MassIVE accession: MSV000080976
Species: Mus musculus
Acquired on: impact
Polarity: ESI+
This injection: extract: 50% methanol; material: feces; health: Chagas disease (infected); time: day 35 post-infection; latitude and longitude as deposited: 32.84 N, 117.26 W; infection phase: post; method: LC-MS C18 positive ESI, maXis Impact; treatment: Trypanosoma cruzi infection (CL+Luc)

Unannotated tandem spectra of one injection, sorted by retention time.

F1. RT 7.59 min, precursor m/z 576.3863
{"masses": [87.049,99.085,103.044,117.096,133.065,157.129,175.138,235.208,253.219,276.069,375.205,491.285,547.365,547.869], "heights": [54,28,43,100,24,37,63,32,33,95,38,28,53,39]}

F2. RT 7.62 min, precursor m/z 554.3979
{"masses": [87.050,99.085,103.045,108.090,115.078,117.096,131.076,145.091,157.128,175.138,233.180,518.349,525.356,525.853], "heights": [49,72,49,43,28,100,35,27,93,66,28,40,36,29]}

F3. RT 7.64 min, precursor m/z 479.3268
{"masses": [121.108,165.097,166.099,175.148,187.041,252.076,327.197,395.260,396.259,461.301], "heights": [9,24,7,7,22,7,19,100,28,10]}

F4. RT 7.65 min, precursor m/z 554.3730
{"masses": [117.097,131.073,133.092,175.137,233.177,273.142,313.278,331.174,389.215,505.303,518.352,525.354,525.852,526.353], "heights": [33,44,30,66,26,23,44,21,29,24,23,100,51,35]}

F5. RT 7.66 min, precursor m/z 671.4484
{"masses": [103.080,117.096,131.074,151.082,175.138,189.115,193.116,230.119,279.234,455.346,635.422,635.922,636.429,636.921], "heights": [12,25,100,11,16,11,12,11,16,16,83,42,26,10]}

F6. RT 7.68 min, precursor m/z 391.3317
{"masses": [97.106,123.049,124.052,126.027,137.065,149.065,151.079,163.080,225.047,309.262,373.313], "heights": [6,100,9,4,13,30,5,29,4,4,4]}

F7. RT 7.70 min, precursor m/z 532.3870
{"masses": [79.071,87.050,99.087,108.091,117.060,117.096,157.124,166.090,175.139,271.217,496.328,496.828,529.334,532.391], "heights": [4,13,5,7,5,8,6,4,6,4,7,5,4,100]}

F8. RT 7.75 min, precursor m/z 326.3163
{"masses": [69.076,81.075,83.091,93.074,95.091,97.107,107.090,109.106,121.106,135.121,149.137,308.299,309.284,310.286], "heights": [10,13,17,24,39,19,15,17,35,28,18,100,54,11]}

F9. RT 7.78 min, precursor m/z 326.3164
{"masses": [62.067,69.075,79.060,81.076,83.092,93.075,95.091,97.107,107.090,109.105,121.106,135.121,308.298,309.283], "heights": [13,16,20,27,25,25,56,34,14,23,34,34,100,48]}

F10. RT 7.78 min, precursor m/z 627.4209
{"masses": [87.049,103.045,108.091,115.081,117.095,157.125,175.137,233.179,361.183,419.229,593.352,598.402,598.902,624.037], "heights": [34,35,31,30,100,23,70,26,29,25,27,35,23,30]}

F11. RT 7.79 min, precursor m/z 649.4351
{"masses": [87.048,103.044,108.091,117.096,157.126,165.096,175.139,405.211,471.380,579.339,620.412,637.373,647.339,647.453], "heights": [37,28,28,100,65,76,52,42,30,28,63,27,27,47]}

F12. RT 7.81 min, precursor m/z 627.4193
{"masses": [87.050,103.046,115.079,117.096,137.111,175.137,331.223,335.197,389.255,419.230,477.269,598.399,598.896,624.035], "heights": [41,34,29,100,27,65,29,27,28,31,29,65,37,85]}

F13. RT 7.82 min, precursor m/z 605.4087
{"masses": [87.050,103.044,108.092,117.096,157.128,165.095,175.135,233.180,375.200,431.394,433.242,549.319,576.386,576.892], "heights": [19,22,30,45,23,100,25,25,14,14,21,14,26,26]}

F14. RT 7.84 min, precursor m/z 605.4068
{"masses": [87.049,108.092,117.096,151.081,165.096,175.136,317.157,375.197,491.285,549.330,576.386,576.893,603.333,603.402], "heights": [44,55,74,33,100,67,34,40,51,53,80,50,34,39]}

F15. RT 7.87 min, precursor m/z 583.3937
{"masses": [87.051,117.059,117.096,145.092,157.110,174.058,175.138,339.292,389.227,447.262,554.373,554.877,563.336,581.376], "heights": [53,34,67,35,28,26,45,42,26,30,100,39,34,27]}

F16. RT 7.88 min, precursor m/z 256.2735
{"masses": [88.082,95.092,102.096,116.111,133.070,158.160], "heights": [100,24,43,53,22,26]}

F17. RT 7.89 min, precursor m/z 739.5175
{"masses": [86.102,116.076,120.085,233.169,261.165,263.143,264.147,346.277,364.288,459.360,460.367,477.369,737.486,737.990], "heights": [57,52,55,24,15,90,20,18,18,100,36,20,35,24]}

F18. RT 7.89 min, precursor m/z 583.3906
{"masses": [117.058,117.095,145.091,175.137,331.176,331.207,339.298,389.218,389.263,447.256,505.297,554.378,554.875,555.375], "heights": [32,53,24,34,41,25,32,31,23,46,35,100,78,34]}

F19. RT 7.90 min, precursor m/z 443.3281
{"masses": [95.090,109.106,135.121,149.100,149.137,151.080,152.083,163.154,165.094,177.095,190.095,191.110,192.115,205.125], "heights": [5,4,3,21,4,100,7,3,5,9,3,32,4,23]}

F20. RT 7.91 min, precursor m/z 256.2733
{"masses": [72.049,83.091,88.081,97.104,100.081,102.097,116.113,130.128,144.143,158.157,172.173,186.190], "heights": [8,11,48,11,11,100,45,20,9,10,8,11]}

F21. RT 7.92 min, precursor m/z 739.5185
{"masses": [86.102,116.076,117.096,120.086,233.171,261.163,263.143,264.143,346.278,364.290,459.360,460.363,737.486,737.989], "heights": [44,34,15,41,20,11,64,11,11,10,67,20,100,78]}

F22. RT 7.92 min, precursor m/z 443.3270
{"masses": [95.092,107.092,149.102,151.080,152.084,161.138,165.096,177.095,189.169,190.091,191.110,203.111,205.126,206.130], "heights": [13,5,24,100,8,5,15,6,5,9,39,6,38,6]}

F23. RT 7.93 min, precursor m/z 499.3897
{"masses": [135.120,329.157,347.169,497.288,497.324,497.364,497.658], "heights": [19,21,18,20,98,100,23]}

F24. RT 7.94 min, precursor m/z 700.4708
{"masses": [99.085,103.044,108.090,117.096,131.077,133.092,137.113,157.127,175.137,186.127,233.180,333.155,389.252,671.452], "heights": [25,40,43,100,21,28,29,32,72,34,34,29,21,29]}

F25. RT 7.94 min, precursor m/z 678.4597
{"masses": [87.048,99.086,103.046,108.091,115.079,117.095,131.074,137.111,157.107,157.125,175.137,233.174,649.435,675.439], "heights": [43,41,22,81,32,100,35,23,18,33,93,46,29,33]}

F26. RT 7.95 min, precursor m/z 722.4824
{"masses": [87.050,103.043,108.094,115.079,117.096,131.074,133.092,157.127,175.138,233.179,389.258,667.391,693.462,719.484], "heights": [24,42,23,36,100,23,21,35,57,39,22,24,26,23]}

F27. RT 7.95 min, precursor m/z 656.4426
{"masses": [87.050,99.086,108.091,115.079,117.097,137.111,147.072,157.127,163.099,175.137,233.179,620.420,627.427,627.920], "heights": [33,23,33,20,100,26,15,26,17,72,25,20,19,18]}

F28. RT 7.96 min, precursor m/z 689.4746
{"masses": [103.045,117.096,133.090,175.138,333.155,449.238,507.283,565.323,623.360,681.406,682.415,686.425,686.927,687.426], "heights": [64,82,38,100,32,55,51,44,68,69,29,83,49,32]}

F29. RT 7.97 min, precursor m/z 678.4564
{"masses": [87.050,99.086,103.045,108.090,115.080,117.096,133.093,157.126,175.137,233.178,347.173,579.335,649.434,649.939], "heights": [54,38,63,52,38,100,24,63,100,49,34,24,34,23]}

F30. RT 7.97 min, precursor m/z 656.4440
{"masses": [87.050,99.086,103.045,108.092,115.079,117.096,137.111,157.126,175.136,186.131,233.179,361.181,627.424,627.923], "heights": [49,49,35,73,36,100,49,53,97,25,39,26,38,26]}

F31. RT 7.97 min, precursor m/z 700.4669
{"masses": [87.053,99.084,103.045,108.091,115.081,117.096,175.140,186.127,233.179,255.160,389.251,391.191,447.296,671.950], "heights": [23,47,52,25,29,100,37,33,36,24,23,29,27,30]}

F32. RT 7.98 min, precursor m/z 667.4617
{"masses": [103.044,117.096,175.138,233.178,347.171,405.212,463.254,521.292,579.339,637.379,664.413,664.916,665.436,665.497], "heights": [29,40,27,17,19,16,34,25,22,32,33,18,20,100]}

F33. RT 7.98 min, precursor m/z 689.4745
{"masses": [87.049,115.078,117.096,131.073,133.091,175.139,233.179,333.158,391.193,565.319,623.358,686.421,686.926,687.437], "heights": [49,36,79,42,36,59,70,47,44,42,58,100,80,56]}

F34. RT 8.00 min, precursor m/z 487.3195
{"masses": [81.076,95.091,107.091,109.105,123.123,135.120,154.065,161.137,197.084,198.088,219.105,231.105,235.102,237.115], "heights": [7,10,8,7,10,8,7,7,100,17,7,10,8,11]}

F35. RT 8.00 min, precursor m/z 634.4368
{"masses": [79.071,87.050,99.086,103.044,108.090,115.081,117.096,137.112,157.128,175.137,233.177,605.410,605.909,631.450], "heights": [20,87,30,28,67,27,100,23,64,70,22,40,25,23]}

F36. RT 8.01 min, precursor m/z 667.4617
{"masses": [108.092,117.095,157.128,175.138,405.211,463.256,521.300,579.335,637.375,664.415,664.495,664.912,665.426,665.496], "heights": [18,49,25,30,28,25,32,26,41,48,24,33,29,100]}

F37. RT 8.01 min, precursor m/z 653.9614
{"masses": [87.049,103.044,115.081,117.096,157.126,175.138,233.178,361.184,419.226,627.422,627.922,650.433,651.388,651.487], "heights": [60,52,41,100,53,80,39,52,41,83,49,68,77,45]}

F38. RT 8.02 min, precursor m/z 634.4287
{"masses": [87.049,99.085,103.043,108.092,115.081,117.096,157.126,175.137,375.200,433.242,491.283,605.408,605.912,607.367], "heights": [46,58,53,37,27,100,55,71,31,42,30,60,42,28]}

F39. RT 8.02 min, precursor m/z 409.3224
{"masses": [93.076,109.107,133.106,135.121,147.122,151.080,152.083,161.140,165.095,177.097,189.169,191.110,203.183,205.125], "heights": [5,8,7,7,9,100,12,4,6,4,4,23,6,13]}

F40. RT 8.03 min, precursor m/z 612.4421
{"masses": [87.049,99.086,103.043,108.091,117.096,157.128,166.132,175.136,233.178,279.234,583.393,583.897,609.337,610.344], "heights": [87,54,30,82,67,61,22,100,36,30,22,24,62,35]}

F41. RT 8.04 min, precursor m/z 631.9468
{"masses": [87.050,99.088,108.091,117.096,157.127,175.137,233.181,313.201,433.244,491.284,549.325,605.407,605.913,628.438], "heights": [44,43,49,100,67,73,47,37,37,40,52,69,40,41]}

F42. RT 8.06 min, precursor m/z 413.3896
{"masses": [121.106,123.086,149.101,150.105,151.080,174.111,175.116,177.095,189.097,189.132,190.136,191.112,203.146,205.126], "heights": [4,4,100,9,38,4,7,3,3,47,7,13,7,12]}

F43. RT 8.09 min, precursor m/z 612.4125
{"masses": [99.087,108.090,117.060,117.095,175.137,279.236,389.222,447.256,447.301,505.306,583.396,583.895,609.342,610.343], "heights": [21,22,25,31,44,34,24,21,19,23,100,44,37,27]}

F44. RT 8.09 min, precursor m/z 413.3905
{"masses": [121.105,147.122,149.077,149.101,150.104,151.079,173.138,175.116,189.131,191.111,203.143,205.126,411.328], "heights": [6,7,6,100,7,46,7,11,49,20,7,8,6]}

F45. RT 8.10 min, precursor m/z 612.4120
{"masses": [81.037,87.050,117.095,175.136,184.076,233.177,279.234,313.204,485.366,583.399,583.897,584.412,609.342,610.338], "heights": [26,22,30,32,23,23,32,26,23,100,59,32,71,29]}

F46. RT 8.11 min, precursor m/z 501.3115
{"masses": [481.328,483.334,498.359,499.255,499.343], "heights": [4,2,2,4,100]}

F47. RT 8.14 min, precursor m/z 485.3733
{"masses": [114.060,147.121,321.282,399.329,470.356,482.269,482.370,483.382], "heights": [5,4,17,5,4,8,17,100]}

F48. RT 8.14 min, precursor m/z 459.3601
{"masses": [109.106,135.121,149.100,163.118,165.095,166.098,177.094,191.110,201.134,203.110,205.127,413.346,441.336,457.352], "heights": [6,5,7,7,100,17,14,10,5,5,15,8,8,27]}

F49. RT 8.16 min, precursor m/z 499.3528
{"masses": [441.218,442.221,481.333,497.281,497.358], "heights": [48,14,19,100,78]}

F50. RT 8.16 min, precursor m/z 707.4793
{"masses": [87.049,99.086,103.043,108.091,115.081,117.097,157.128,175.138,233.177,389.251,447.295,463.252,678.447,695.416], "heights": [43,32,38,80,47,100,52,75,52,30,23,32,27,27]}

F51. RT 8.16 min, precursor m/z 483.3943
{"masses": [192.115,331.268,395.291,399.326,400.334,451.362,463.349,465.371,480.321,481.259,481.367], "heights": [2,5,3,10,5,3,3,3,8,18,100]}

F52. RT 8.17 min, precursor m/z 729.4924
{"masses": [99.085,103.044,108.089,115.080,117.096,137.111,157.106,157.126,175.138,233.178,306.281,389.254,565.325,727.462], "heights": [41,28,24,21,100,24,24,27,75,45,24,28,21,22]}

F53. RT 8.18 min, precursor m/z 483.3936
{"masses": [81.076,321.277,331.265,399.326,400.337,451.360,452.360,465.374,480.324,481.260,481.366], "heights": [3,3,7,15,9,7,3,6,6,10,100]}

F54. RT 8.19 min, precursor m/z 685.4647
{"masses": [87.049,108.090,115.080,117.097,157.107,157.125,175.138,233.178,313.206,361.187,419.232,477.267,535.307,593.348], "heights": [39,47,28,100,27,31,76,40,22,32,33,27,28,32]}

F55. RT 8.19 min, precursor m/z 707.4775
{"masses": [87.050,99.086,108.091,117.095,131.074,157.125,175.138,184.076,331.212,389.257,405.212,447.296,579.337,705.479], "heights": [58,49,68,98,43,47,100,48,38,39,36,47,43,36]}

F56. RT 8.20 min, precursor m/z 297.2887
{"masses": [69.076,81.075,83.091,93.075,95.090,97.071,97.106,107.090,109.106,121.106,135.122,149.137,163.154,247.246], "heights": [28,43,51,60,65,42,68,62,37,100,96,62,28,35]}

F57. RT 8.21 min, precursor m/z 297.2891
{"masses": [69.076,81.075,83.091,93.075,95.091,97.070,97.106,107.091,109.106,111.085,121.106,135.122,149.137,247.247], "heights": [27,41,61,75,71,43,54,65,44,34,100,90,65,30]}

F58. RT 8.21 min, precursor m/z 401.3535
{"masses": [95.091,97.070,109.070,123.085,133.106,135.122,147.121,149.137,177.131,271.209,299.240,365.324,383.334,384.337], "heights": [9,68,100,18,10,8,10,9,10,8,18,10,34,10]}

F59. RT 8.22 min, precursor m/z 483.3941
{"masses": [162.025,187.039,194.133,321.277,322.277,453.372,454.383,481.251,481.367], "heights": [3,5,5,7,3,19,6,3,100]}

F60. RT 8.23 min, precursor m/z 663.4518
{"masses": [87.050,99.085,108.091,115.081,117.096,157.108,157.126,175.136,233.175,375.204,389.259,634.427,634.927,661.461], "heights": [57,37,46,38,100,34,79,83,44,42,35,40,37,95]}
